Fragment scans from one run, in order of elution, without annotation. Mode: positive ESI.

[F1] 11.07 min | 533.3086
Tall [over 50%]: 515.316
Medium [15 to 50%]: 403.255 473.225 475.328 516.297 524.834
Short [up to 15%]: 123.038 271.007 291.226 305.199 329.256 343.175 345.285 377.222 401.287 417.091 431.269 433.440 435.333 445.267 457.347 459.249 471.424 487.457 489.202 497.469 498.348 521.986

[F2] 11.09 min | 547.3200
Tall [over 50%]: 529.532 530.504
Medium [15 to 50%]: 417.273 487.436 528.737
Short [up to 15%]: 177.160 211.076 237.297 245.141 293.361 309.262 311.323 345.173 377.225 389.155 415.365 429.344 433.451 447.322 459.469 471.468 473.367 485.561 489.395 501.398 503.418 511.515 512.407

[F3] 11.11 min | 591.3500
Tall [over 50%]: 573.472
Medium [15 to 50%]: 461.346 531.446 533.364 572.543 574.550
Short [up to 15%]: 273.178 285.186 291.267 329.297 347.273 401.264 403.313 447.466 475.303 477.285 487.491 489.023 491.422 503.415 515.438 517.268 529.254 530.389 545.351 547.530 555.342 556.456

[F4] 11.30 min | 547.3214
Tall [over 50%]: 529.403
Medium [15 to 50%]: 417.325 487.162 489.315 530.305
Short [up to 15%]: 123.113 237.271 289.183 303.202 311.292 347.282 359.219 363.246 415.262 427.321 433.211 458.763 459.461 471.346 473.341 485.325 501.480 503.411 511.324 512.348 515.247 528.437 538.952

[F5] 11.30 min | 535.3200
Tall [over 50%]: 95.086 97.065 99.044 101.060 109.102 111.080 113.060 123.041 123.081 137.058 137.097 181.084 193.083 255.119 307.150 329.162 475.307 499.453
Medium [15 to 50%]: 123.117 139.112 151.148 195.098 209.077 235.094 277.176 305.133 397.060 475.234

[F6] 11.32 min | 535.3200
Tall [over 50%]: 517.451
Medium [15 to 50%]: 405.321 475.387 477.381 516.503 518.394
Short [up to 15%]: 251.241 277.195 291.314 305.280 307.210 347.281 349.307 351.334 365.326 407.290 421.352 435.322 447.409 461.317 473.465 476.338 489.493 491.330 499.534 500.456 526.097 526.974

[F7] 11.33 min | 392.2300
Tall [over 50%]: 148.989 280.177 374.320 375.322
Medium [15 to 50%]: 71.090 97.119 150.066 167.162 262.221 279.232 357.283
Short [up to 15%]: 99.121 114.134 125.020 127.063 155.084 157.100 168.068 185.021 261.059 304.201 329.111 334.038 341.407 347.365 356.418 373.393 384.309

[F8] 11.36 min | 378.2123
Tall [over 50%]: 97.119 99.035 113.135 115.097 123.080 141.100 248.206 359.334 360.257 361.184
Medium [15 to 50%]: 101.125 111.121 131.089 142.114 151.147 155.095 157.172 192.129 231.152 290.217 318.115 331.263 342.313 343.251
Short [up to 15%]: 95.133 117.086 262.308 301.333

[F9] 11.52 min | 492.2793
Tall [over 50%]: 474.343
Medium [15 to 50%]: 123.090 157.125 362.254 432.122 434.235 457.210 473.396 475.292
Short [up to 15%]: 99.121 113.104 115.098 139.151 153.054 213.193 247.084 319.203 404.394 415.212 417.500 425.335 430.259 433.213 446.427 447.329 456.315 483.176 483.818

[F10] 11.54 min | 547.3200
Tall [over 50%]: 529.431 530.321
Medium [15 to 50%]: 311.281 417.292 459.322 487.314 489.277 511.451 528.713
Short [up to 15%]: 169.064 209.200 229.133 237.167 303.368 329.294 343.273 345.148 361.087 415.264 433.307 447.212 471.276 473.330 485.434 491.342 501.399 512.377 538.301

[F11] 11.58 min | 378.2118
Tall [over 50%]: 97.050 99.063 115.133 360.277 361.214
Medium [15 to 50%]: 95.121 101.103 111.134 113.118 123.101 141.119 155.153 157.031 171.137 231.187 248.134 318.300 343.183 359.387
Short [up to 15%]: 85.033 93.114 109.123 121.151 142.129 151.139 181.223 290.154 315.217

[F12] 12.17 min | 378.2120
Tall [over 50%]: 99.091 248.170 360.121 361.179
Medium [15 to 50%]: 123.077 137.173 141.157 157.094 231.182 332.329 343.233
Short [up to 15%]: 85.105 114.111 125.088 142.173 153.067 155.136 159.112 171.217 181.204 264.214 280.277 290.287 303.276 311.335 315.290 316.210 320.269

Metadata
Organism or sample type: Homo sapiens
MS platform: LTQ Orbitrap Velos
Study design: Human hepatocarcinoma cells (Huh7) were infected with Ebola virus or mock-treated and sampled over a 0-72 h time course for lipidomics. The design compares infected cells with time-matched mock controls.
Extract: chloroform/methanol lipid phase (MPLEx)
Method: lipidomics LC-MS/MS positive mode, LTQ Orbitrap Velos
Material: hepatocarcinoma cell line cells
Treatment: mock infection (no virus)
Time: 8 h
Study: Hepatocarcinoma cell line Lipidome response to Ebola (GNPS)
